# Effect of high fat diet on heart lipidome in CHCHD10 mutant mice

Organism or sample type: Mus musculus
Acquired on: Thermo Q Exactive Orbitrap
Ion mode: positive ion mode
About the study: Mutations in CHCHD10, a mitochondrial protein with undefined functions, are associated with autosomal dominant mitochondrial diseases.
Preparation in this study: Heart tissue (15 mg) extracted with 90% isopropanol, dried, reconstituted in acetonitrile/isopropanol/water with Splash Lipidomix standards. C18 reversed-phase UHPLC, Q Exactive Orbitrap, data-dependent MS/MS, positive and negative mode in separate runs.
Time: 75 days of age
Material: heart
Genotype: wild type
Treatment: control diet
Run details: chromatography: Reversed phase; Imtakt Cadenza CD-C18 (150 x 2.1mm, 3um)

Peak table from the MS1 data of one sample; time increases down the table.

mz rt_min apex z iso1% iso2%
639.6400 19.15 1.3e6 - - -
808.6211 19.15 1.3e6 - - -
502.4976 19.17 1.3e6 1 25 -
508.2816 19.19 2.8e6 - - -
755.5668 19.19 2.3e6 - - -
392.2917 19.19 2.0e6 - - -
714.5414 19.19 1.3e6 - - -
816.5147 19.19 8.7e5 - - -
264.2680 19.19 4.2e5 - - -
582.5080 19.21 2.9e6 1 59 -
611.5395 19.21 8.6e5 - - -
877.6773 19.22 5.0e6 1 62 24
385.2733 19.22 3.1e6 1 42 -
526.2929 19.22 2.6e6 1 30 -
641.5149 19.22 1.3e6 - - -
781.5733 19.22 1.1e6 - - -
522.5967 19.22 8.8e5 - - -
665.5491 19.22 8.8e5 - - -
776.6156 19.24 4.9e6 1 48 -
1004.7948 19.24 4.8e6 1 65 19
814.5088 19.24 3.6e6 1 51 -
842.5892 19.24 1.3e6 - - -
868.6032 19.24 8.3e5 - - -
576.4736 19.24 5.9e5 - - -
726.5435 19.26 1.9e6 1 62 -
758.5362 19.26 1.4e6 - - -
848.6516 19.26 1.2e6 - - -
823.6008 19.26 1.1e6 - - -
547.4718 19.26 9.7e5 - - -
769.5854 19.26 7.5e5 - - -
793.6206 19.26 7.1e5 - - -
388.3414 19.30 7.8e5 - - -
586.5212 19.34 1.6e6 1 43 -
551.6322 19.34 3.2e5 - - -
1178.7610 19.36 4.8e6 1 70 30
1143.7236 19.36 1.3e6 1 92 -
623.5036 19.36 8.9e5 - - -
851.4848 19.36 8.8e5 - - -
1161.7326 19.38 4.4e6 1 78 25
795.5098 19.38 2.4e6 - - -
573.4877 19.38 2.1e6 - - -
591.4984 19.38 8.3e5 - - -
690.5776 19.40 1.0e6 - - -
632.5237 19.40 8.5e5 - - -
793.5900 19.40 6.4e5 - - -
608.5247 19.42 5.5e6 1 41 11
804.6254 19.42 4.9e6 1 57 15
764.5589 19.42 4.0e6 1 42 -
895.6898 19.42 3.9e6 1 73 -
832.5216 19.42 3.1e6 1 55 27
766.6112 19.42 3.1e6 1 48 -
881.6755 19.42 2.1e6 1 65 -
756.5826 19.44 1.8e6 - - -
846.6349 19.44 1.1e6 - - -
391.2837 19.44 9.6e5 - - -
1191.7628 19.44 9.5e5 - - -
574.4912 19.44 8.4e5 - - -
759.5738 19.45 1.6e6 - - -
742.6119 19.45 1.2e6 1 45 -
637.5546 19.45 1.1e6 - - -
708.5563 19.47 2.9e6 1 49 -
758.6045 19.47 1.2e6 - - -
629.5484 19.47 1.1e6 1 54 -
914.6600 19.47 9.0e5 - - -
737.5762 19.47 5.1e5 - - -
732.5526 19.49 2.1e6 1 61 -
876.6447 19.49 2.0e6 1 43 -
524.5766 19.49 1.5e6 - - -
799.6372 19.49 9.9e5 - - -
676.5261 19.51 4.7e6 1 42 -
525.5795 19.51 8.5e5 - - -
617.5122 19.53 4.2e6 1 42 -
1186.7644 19.53 2.3e6 - - -
960.7688 19.55 5.1e6 1 66 20
721.5050 19.55 1.4e6 - - -
722.5279 19.55 1.4e6 - - -
707.4911 19.55 1.2e6 - - -
685.4363 19.55 1.1e6 - - -
723.5091 19.57 4.8e6 1 50 -
736.5442 19.57 4.4e6 1 74 -
611.5405 19.57 2.5e6 1 28 -
708.5109 19.57 2.1e6 1 54 -
790.5677 19.57 1.9e6 - - -
848.2709 19.57 1.1e6 - - -
739.5891 19.57 9.5e5 - - -
484.2815 19.57 6.2e5 - - -
774.5428 19.59 5.9e6 1 45 -
607.3904 19.59 1.7e6 - - -
502.2920 19.59 1.1e6 - - -
490.4250 19.61 2.8e6 - - -
800.5542 19.61 2.6e6 1 55 -
748.5614 19.63 1.4e6 - - -
710.5685 19.63 1.3e6 - - -
363.2888 19.63 7.0e5 - - -
473.3979 19.65 4.1e6 1 16 -
827.6367 19.65 2.7e6 1 26 -
491.4286 19.67 1.2e6 - - -
788.7345 19.69 3.7e6 - - -
799.6026 19.69 1.6e6 - - -
826.5719 19.70 4.4e6 1 52 -
793.6322 19.70 2.1e6 - - -
758.6046 19.70 1.6e6 - - -
844.6055 19.72 3.2e6 - - -
540.5344 19.72 2.7e6 - - -
742.6112 19.72 2.3e6 1 50 -
846.6646 19.74 1.0e6 - - -
759.7090 19.76 4.5e6 - - -
704.5524 19.76 3.7e6 1 39 -
759.6928 19.76 3.5e6 - - -
818.5957 19.76 1.0e6 - - -
718.5729 19.76 8.9e5 - - -
758.5683 19.78 3.5e6 - - -
845.6084 19.78 2.2e6 1 55 -
655.5644 19.78 1.6e6 1 48 -
721.5932 19.78 1.0e6 - - -
388.3416 19.78 8.0e5 - - -
649.5188 19.80 1.1e6 - - -
625.5181 19.82 3.6e6 1 39 -
890.6610 19.82 1.4e6 - - -
1195.7556 19.82 1.2e6 - - -
780.6277 19.82 1.1e6 - - -
801.6199 19.82 6.9e5 - - -
611.1841 19.82 5.9e5 - - -
835.6502 19.82 4.1e5 - - -
818.5612 19.84 3.1e6 1 51 -
587.5395 19.84 6.7e5 1 40 -
842.5640 19.84 6.5e5 - - -
670.1873 19.84 6.4e5 - - -
872.6505 19.86 3.3e6 1 61 -
833.6502 19.86 2.7e6 - - -
734.6046 19.86 2.3e6 1 57 -
641.5138 19.86 1.8e6 1 60 -
313.2731 19.86 1.6e6 1 13 -
553.5380 19.86 1.5e6 - - -
868.6055 19.86 1.4e6 1 48 -
385.2731 19.86 1.1e6 1 30 -
870.6172 19.86 7.9e5 - - -
745.5926 19.86 6.0e5 - - -
534.5242 19.88 4.6e6 1 31 13
916.7440 19.88 4.3e6 1 64 20
735.5725 19.88 1.8e6 - - -
902.6612 19.88 1.2e6 - - -
852.5857 19.88 1.1e6 1 58 38
775.6043 19.88 9.1e5 - - -
644.5315 19.88 7.0e5 - - -
833.5862 19.88 5.9e5 - - -
748.5249 19.88 5.5e5 - - -
813.5568 19.88 5.4e5 - - -
803.5738 19.88 5.1e5 - - -
750.5372 19.90 3.8e6 1 38 -
575.4905 19.90 2.1e6 1 34 -
667.5289 19.90 2.1e6 1 51 14
1096.0438 19.90 1.2e6 - - -
281.2946 19.90 7.5e5 - - -
559.5168 19.92 5.4e6 1 44 7
1074.0623 19.92 3.9e6 1 75 30
610.6241 19.92 3.7e6 1 42 6
663.4951 19.92 3.5e6 1 49 -
552.5347 19.92 3.2e6 - - -
581.5724 19.92 2.1e6 1 29 -
595.5878 19.92 2.0e6 1 24 -
679.4693 19.92 1.8e6 - - -
834.6532 19.92 1.5e6 - - -
775.5447 19.92 6.2e5 - - -
692.6411 19.92 5.5e5 - - -
650.5209 19.92 4.6e5 - - -
846.6349 19.94 5.0e6 1 53 -
705.4850 19.94 3.8e6 1 52 20
582.5938 19.94 2.2e6 1 47 -
876.6457 19.94 2.2e6 1 70 -
798.5398 19.94 1.8e6 1 54 -
282.2786 19.94 1.8e6 1 11 -
596.6095 19.94 1.7e6 1 38 -
816.5542 19.94 1.6e6 1 45 -
584.5608 19.94 1.3e6 1 34 -
665.5100 19.94 1.0e6 1 36 -
712.5841 19.94 9.8e5 1 64 -
814.5311 19.94 8.6e5 1 64 -
810.6309 19.94 5.3e5 - - -
866.5821 19.94 5.2e5 - - -
574.5165 19.94 4.8e5 - - -
726.6020 19.94 3.6e5 - - -
383.3305 19.94 3.6e5 - - -
849.5976 19.95 1.7e6 1 46 -
736.5848 19.95 1.6e6 1 50 -
858.5962 19.95 6.0e5 - - -
856.5829 19.95 3.2e5 - - -
852.6462 19.97 5.6e6 1 58 22
804.5888 19.97 4.4e6 - - -
860.6126 19.97 9.7e5 - - -
724.5632 19.97 6.7e5 1 36 -
608.5249 19.97 5.3e5 - - -
724.5250 19.97 3.3e5 - - -
819.6023 19.97 3.3e5 - - -
546.5240 19.97 3.1e5 - - -
828.5744 19.97 3.0e5 - - -
827.6195 19.99 1.4e6 1 52 -
832.5822 19.99 9.2e5 - - -
865.5738 19.99 5.5e5 - - -
714.5875 19.99 5.5e5 - - -
